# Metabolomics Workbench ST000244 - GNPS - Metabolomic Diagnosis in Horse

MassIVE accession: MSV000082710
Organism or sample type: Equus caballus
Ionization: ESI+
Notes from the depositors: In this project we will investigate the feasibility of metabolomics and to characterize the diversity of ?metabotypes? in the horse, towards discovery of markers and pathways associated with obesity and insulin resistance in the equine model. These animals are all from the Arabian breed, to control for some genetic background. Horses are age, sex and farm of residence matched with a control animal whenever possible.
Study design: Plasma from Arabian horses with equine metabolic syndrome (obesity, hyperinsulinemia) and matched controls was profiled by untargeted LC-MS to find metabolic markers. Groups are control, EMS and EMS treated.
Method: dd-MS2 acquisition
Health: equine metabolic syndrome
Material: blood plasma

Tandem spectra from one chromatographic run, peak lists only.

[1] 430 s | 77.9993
{[56.966, 1000]; [60.045, 94]; [67.511, 362]}

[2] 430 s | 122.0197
{[56.966, 589]; [70.013, 125]; [79.019, 1000]; [88.024, 643]}

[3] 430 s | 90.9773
{[56.966, 1000]; [79.019, 49]; [88.024, 125]}

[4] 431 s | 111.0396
{[56.966, 417]; [72.938, 61]; [77.014, 76]; [79.018, 191]; [86.019, 46]; [87.005, 1000]; [88.005, 79]; [88.024, 307]; [96.010, 314]; [97.010, 131]; [97.029, 44]}

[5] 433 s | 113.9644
{[69.071, 61]; [71.030, 1000]; [72.938, 248]; [80.035, 440]; [90.948, 166]; [91.058, 89]; [108.959, 54]}

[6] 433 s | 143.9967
{[56.966, 214]; [62.930, 82]; [70.013, 45]; [79.018, 662]; [84.960, 688]; [88.024, 862]; [97.008, 116]; [97.029, 90]; [102.971, 171]; [120.024, 72]; [120.981, 75]; [121.966, 396]; [122.019, 1000]}

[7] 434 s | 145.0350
{[56.966, 62]; [62.930, 69]; [84.960, 212]; [97.008, 91]; [102.021, 53]; [102.971, 57]; [121.966, 320]; [122.019, 1000]; [123.044, 57]}

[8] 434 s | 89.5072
{[56.966, 1000]; [79.018, 74]}

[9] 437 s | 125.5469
{[56.966, 162]; [60.958, 230]; [81.015, 217]; [84.960, 1000]; [90.020, 300]; [98.097, 41]; [99.025, 49]; [102.971, 185]; [120.981, 76]}

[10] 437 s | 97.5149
{[56.050, 221]; [56.966, 1000]; [72.938, 191]; [86.007, 68]; [87.005, 972]; [90.948, 146]; [96.009, 441]}

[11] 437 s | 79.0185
{[56.966, 1000]; [58.506, 53]; [67.511, 366]; [76.516, 482]}

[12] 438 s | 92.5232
{[56.966, 54]; [58.962, 141]; [60.959, 1000]; [71.030, 101]; [84.961, 65]; [90.021, 100]}
